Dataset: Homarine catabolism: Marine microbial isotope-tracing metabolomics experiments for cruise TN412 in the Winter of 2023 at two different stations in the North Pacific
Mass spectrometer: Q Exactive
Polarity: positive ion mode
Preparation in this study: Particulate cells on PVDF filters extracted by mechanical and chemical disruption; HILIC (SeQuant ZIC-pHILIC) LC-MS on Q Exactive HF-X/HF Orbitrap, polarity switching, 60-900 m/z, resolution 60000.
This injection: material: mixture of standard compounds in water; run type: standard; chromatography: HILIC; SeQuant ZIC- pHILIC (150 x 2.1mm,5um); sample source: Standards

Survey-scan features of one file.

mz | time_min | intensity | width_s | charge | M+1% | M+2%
130.061 | 6.91 | 5.1e4 | 7 | - | - | -
93.045 | 6.91 | 4.8e4 | 12 | - | - | -
82.066 | 6.91 | 4.4e4 | 38 | - | - | -
199.181 | 6.91 | 3.3e4 | 31 | - | - | -
103.087 | 6.92 | 2.8e5 | 6 | - | - | -
75.056 | 6.92 | 2.6e5 | 17 | - | - | -
87.092 | 6.92 | 2.2e5 | 3 | - | - | -
207.124 | 6.92 | 2.1e5 | 5 | - | - | -
127.087 | 6.92 | 1.9e5 | 4 | - | - | -
108.056 | 6.92 | 1.8e5 | 3 | - | - | -
87.056 | 6.92 | 1.8e5 | 4 | - | - | -
100.040 | 6.92 | 1.7e5 | 3 | - | - | -
144.077 | 6.92 | 1.3e5 | 3 | - | - | -
100.087 | 6.92 | 1.3e5 | 5 | - | - | -
172.108 | 6.92 | 1.2e5 | 5 | - | - | -
99.092 | 6.92 | 1.1e5 | 4 | - | - | -
157.097 | 6.92 | 8.8e4 | 4 | - | - | -
94.546 | 6.92 | 7.5e4 | 8 | - | - | -
244.119 | 6.92 | 6.8e4 | 7 | - | - | -
60.056 | 6.92 | 6.1e4 | 6 | - | - | -
88.051 | 6.92 | 5.6e4 | 24 | - | - | -
69.045 | 6.92 | 5.5e4 | 6 | - | - | -
72.045 | 6.92 | 5.2e4 | 6 | - | - | -
141.114 | 6.92 | 5.2e4 | 49 | - | - | -
142.052 | 6.92 | 4.2e4 | 13 | - | - | -
103.051 | 6.92 | 4.1e4 | 8 | - | - | -
68.050 | 6.92 | 3.7e4 | 11 | - | - | -
230.140 | 6.92 | 3.4e4 | 23 | - | - | -
76.040 | 6.92 | 3.0e4 | 28 | - | - | -
225.207 | 6.95 | 1.4e5 | 78 | - | - | -
112.062 | 6.95 | 4.5e4 | 17 | - | - | -
102.092 | 6.97 | 2.8e5 | 83 | - | - | -
312.041 | 6.97 | 1.5e5 | 33 | - | - | -
282.030 | 6.97 | 3.2e4 | 24 | - | - | -
112.051 | 6.98 | 6.4e4 | 11 | - | - | -
355.935 | 6.98 | 3.5e4 | 7 | - | - | -
106.066 | 6.98 | 3.2e4 | 10 | - | - | -
65.027 | 6.98 | 2.7e4 | 8 | - | - | -
354.051 | 7.00 | 2.4e5 | 59 | - | - | -
109.102 | 7.00 | 3.5e4 | 12 | - | - | -
95.050 | 7.01 | 7.6e4 | 22 | - | - | -
171.138 | 7.01 | 3.6e4 | 20 | - | - | -
144.066 | 7.03 | 2.3e5 | 22 | 1 | 11 | -
72.081 | 7.03 | 1.5e5 | 7 | - | - | -
193.002 | 7.03 | 2.7e4 | 7 | - | - | -
251.985 | 7.05 | 7.4e4 | 73 | - | - | -
399.109 | 7.05 | 4.5e4 | 29 | - | - | -
123.067 | 7.05 | 3.5e4 | 6 | - | - | -
166.050 | 7.06 | 3.4e4 | 17 | - | - | -
118.123 | 7.06 | 3.0e4 | 13 | - | - | -
158.081 | 7.08 | 4.8e4 | 56 | - | - | -
150.027 | 7.08 | 3.7e4 | 16 | - | - | -
67.042 | 7.08 | 3.1e4 | 19 | - | - | -
91.051 | 7.09 | 4.5e4 | 20 | - | - | -
128.071 | 7.09 | 2.7e4 | 17 | - | - | -
89.060 | 7.09 | 2.6e4 | 17 | - | - | -
241.004 | 7.11 | 5.7e4 | 39 | - | - | -
277.088 | 7.11 | 2.6e4 | 8 | - | - | -
257.267 | 7.12 | 3.3e4 | 12 | - | - | -
258.135 | 7.14 | 1.6e5 | 17 | - | - | -
112.175 | 7.14 | 5.1e4 | 14 | - | - | -
228.232 | 7.14 | 4.6e4 | 44 | - | - | -
121.958 | 7.14 | 3.7e4 | 29 | - | - | -
110.035 | 7.17 | 1.6e5 | 17 | - | - | -
146.980 | 7.17 | 1.0e5 | 133 | - | - | -
181.010 | 7.17 | 5.7e4 | 13 | - | - | -
186.944 | 7.17 | 5.2e4 | 35 | - | - | -
142.052 | 7.17 | 4.0e4 | 7 | - | - | -
217.089 | 7.17 | 3.7e4 | 36 | - | - | -
120.020 | 7.17 | 3.5e4 | 6 | - | - | -
136.630 | 7.18 | 5.1e4 | 15 | - | - | -
241.068 | 7.18 | 4.2e4 | 13 | - | - | -
137.463 | 7.18 | 4.1e4 | 7 | - | - | -
158.154 | 7.18 | 4.0e4 | 21 | - | - | -
175.002 | 7.20 | 2.3e5 | 18 | - | - | -
210.135 | 7.20 | 7.8e4 | 16 | - | - | -
200.054 | 7.20 | 7.7e4 | 17 | - | - | -
360.016 | 7.20 | 6.1e4 | 15 | - | - | -
183.102 | 7.20 | 4.7e4 | 16 | - | - | -
160.025 | 7.20 | 3.5e4 | 12 | - | - | -
119.036 | 7.22 | 2.2e5 | 17 | - | - | -
178.072 | 7.22 | 1.1e5 | 14 | - | - | -
353.936 | 7.22 | 6.1e4 | 48 | - | - | -
423.183 | 7.22 | 4.1e4 | 12 | - | - | -
216.096 | 7.22 | 3.9e4 | 38 | - | - | -
273.084 | 7.23 | 2.1e5 | 11 | - | - | -
94.041 | 7.23 | 6.5e4 | 14 | - | - | -
223.097 | 7.23 | 4.7e4 | 39 | - | - | -
219.048 | 7.23 | 4.0e4 | 16 | - | - | -
244.191 | 7.23 | 3.3e4 | 35 | - | - | -
220.133 | 7.25 | 9.1e4 | 59 | - | - | -
387.027 | 7.25 | 6.2e4 | 13 | - | - | -
313.143 | 7.25 | 4.8e4 | 27 | - | - | -
89.080 | 7.25 | 4.1e4 | 16 | - | - | -
262.105 | 7.25 | 3.8e4 | 13 | - | - | -
171.138 | 7.25 | 3.1e4 | 17 | - | - | -
128.954 | 7.26 | 1.2e5 | 44 | - | - | -
139.053 | 7.26 | 6.9e4 | 14 | - | - | -
163.075 | 7.26 | 3.7e4 | 21 | - | - | -
230.140 | 7.28 | 4.7e4 | 10 | - | - | -
137.463 | 7.28 | 4.0e4 | 9 | - | - | -
212.033 | 7.28 | 3.7e4 | 54 | - | - | -
329.280 | 7.29 | 5.1e4 | 49 | - | - | -
137.130 | 7.29 | 4.5e4 | 8 | - | - | -
139.988 | 7.29 | 3.3e4 | 17 | - | - | -
93.022 | 7.31 | 1.0e5 | 57 | - | - | -
112.175 | 7.31 | 4.5e4 | 16 | - | - | -
215.088 | 7.31 | 3.4e4 | 7 | - | - | -
112.421 | 7.31 | 3.1e4 | 5 | - | - | -
93.045 | 7.32 | 3.1e4 | 11 | - | - | -
114.128 | 7.35 | 3.4e4 | 13 | - | - | -
310.311 | 7.35 | 3.1e4 | 7 | - | - | -
91.051 | 7.35 | 2.9e4 | 16 | - | - | -
112.051 | 7.37 | 1.1e5 | 7 | - | - | -
73.066 | 7.37 | 4.0e4 | 33 | - | - | -
112.421 | 7.37 | 3.3e4 | 10 | - | - | -
492.324 | 7.37 | 3.2e4 | 4 | - | - | -
120.972 | 7.38 | 5.1e4 | 48 | - | - | -
121.958 | 7.38 | 3.9e4 | 11 | - | - | -
274.057 | 7.40 | 7.5e4 | 84 | - | - | -
170.129 | 7.40 | 2.8e4 | 5 | - | - | -
215.102 | 7.40 | 2.7e4 | 4 | - | - | -
179.093 | 7.41 | 2.7e5 | 4 | - | - | -
124.041 | 7.41 | 2.6e5 | 53 | - | - | -
123.067 | 7.41 | 2.5e5 | 4 | - | - | -
113.071 | 7.41 | 2.5e5 | 4 | - | - | -
99.067 | 7.41 | 2.5e5 | 5 | - | - | -
128.082 | 7.41 | 2.3e5 | 4 | - | - | -
114.067 | 7.41 | 2.1e5 | 4 | - | - | -
167.093 | 7.41 | 2.1e5 | 4 | - | - | -
139.098 | 7.41 | 1.9e5 | 5 | - | - | -
152.082 | 7.41 | 1.8e5 | 4 | - | - | -
170.093 | 7.41 | 1.8e5 | 5 | - | - | -
164.093 | 7.41 | 1.8e5 | 3 | - | - | -
149.082 | 7.41 | 1.8e5 | 4 | - | - | -
111.092 | 7.41 | 1.7e5 | 5 | - | - | -
127.087 | 7.41 | 1.6e5 | 4 | - | - | -
87.056 | 7.41 | 1.6e5 | 4 | - | - | -
166.098 | 7.41 | 1.6e5 | 4 | - | - | -
126.103 | 7.41 | 1.5e5 | 6 | - | - | -
138.066 | 7.41 | 1.5e5 | 4 | - | - | -
165.114 | 7.41 | 1.4e5 | 4 | - | - | -
87.092 | 7.41 | 1.4e5 | 3 | - | - | -
108.056 | 7.41 | 1.4e5 | 4 | - | - | -
142.098 | 7.41 | 1.2e5 | 4 | - | - | -
100.040 | 7.41 | 1.2e5 | 4 | - | - | -
100.051 | 7.41 | 1.2e5 | 5 | - | - | -
176.093 | 7.41 | 1.1e5 | 5 | - | - | -
138.103 | 7.41 | 1.1e5 | 5 | - | - | -
143.082 | 7.41 | 1.0e5 | 5 | - | - | -
109.076 | 7.41 | 1.0e5 | 5 | - | - | -
153.077 | 7.41 | 9.9e4 | 3 | - | - | -
148.087 | 7.41 | 8.8e4 | 6 | - | - | -
99.092 | 7.41 | 8.6e4 | 5 | - | - | -
144.077 | 7.41 | 8.2e4 | 5 | - | - | -
129.066 | 7.41 | 7.8e4 | 4 | - | - | -
85.040 | 7.41 | 7.5e4 | 4 | - | - | -
157.097 | 7.41 | 7.3e4 | 21 | - | - | -
204.124 | 7.41 | 6.9e4 | 9 | - | - | -
141.066 | 7.41 | 6.6e4 | 37 | - | - | -
233.114 | 7.41 | 6.5e4 | 4 | - | - | -
134.072 | 7.41 | 5.8e4 | 3 | - | - | -
139.087 | 7.41 | 5.7e4 | 5 | - | - | -
261.121 | 7.41 | 5.1e4 | 23 | - | - | -
88.051 | 7.41 | 4.7e4 | 25 | - | - | -
191.111 | 7.41 | 4.5e4 | 59 | - | - | -
96.056 | 7.41 | 4.4e4 | 10 | - | - | -
117.102 | 7.41 | 4.1e4 | 16 | - | - | -
156.991 | 7.41 | 3.7e4 | 8 | - | - | -
231.098 | 7.41 | 3.2e4 | 5 | - | - | -
244.118 | 7.41 | 2.7e4 | 6 | - | - | -
128.954 | 7.43 | 9.6e4 | 14 | - | - | -
150.027 | 7.43 | 3.3e4 | 11 | - | - | -
175.119 | 7.44 | 9.8e4 | 24 | - | - | -
141.051 | 7.46 | 2.5e5 | 47 | - | - | -
341.104 | 7.46 | 4.3e4 | 16 | - | - | -
186.124 | 7.47 | 2.8e4 | 7 | - | - | -
98.985 | 7.47 | 2.8e4 | 12 | - | - | -
423.183 | 7.49 | 2.7e4 | 7 | - | - | -
120.066 | 7.49 | 2.6e4 | 13 | - | - | -
84.064 | 7.50 | 4.2e4 | 39 | - | - | -
399.109 | 7.50 | 4.0e4 | 19 | - | - | -
384.109 | 7.52 | 1.4e5 | 16 | - | - | -
77.073 | 7.52 | 8.9e4 | 15 | - | - | -
102.034 | 7.52 | 5.3e4 | 12 | - | - | -
153.139 | 7.52 | 3.5e4 | 16 | - | - | -
158.154 | 7.52 | 2.8e4 | 7 | - | - | -
383.400 | 7.54 | 3.3e4 | 19 | - | - | -
213.124 | 7.55 | 4.3e4 | 24 | - | - | -
112.421 | 7.55 | 3.2e4 | 5 | - | - | -
326.056 | 7.57 | 1.3e5 | 15 | - | - | -
437.161 | 7.57 | 1.1e5 | 14 | - | - | -
199.169 | 7.57 | 4.8e4 | 65 | - | - | -
105.045 | 7.57 | 4.0e4 | 28 | - | - | -
492.323 | 7.57 | 3.0e4 | 6 | - | - | -
164.136 | 7.57 | 2.8e4 | 12 | - | - | -
237.110 | 7.58 | 9.9e4 | 14 | - | - | -
336.326 | 7.58 | 5.2e4 | 15 | - | - | -
234.056 | 7.60 | 4.1e4 | 10 | - | - | -
172.116 | 7.61 | 2.2e5 | 205 | - | - | -
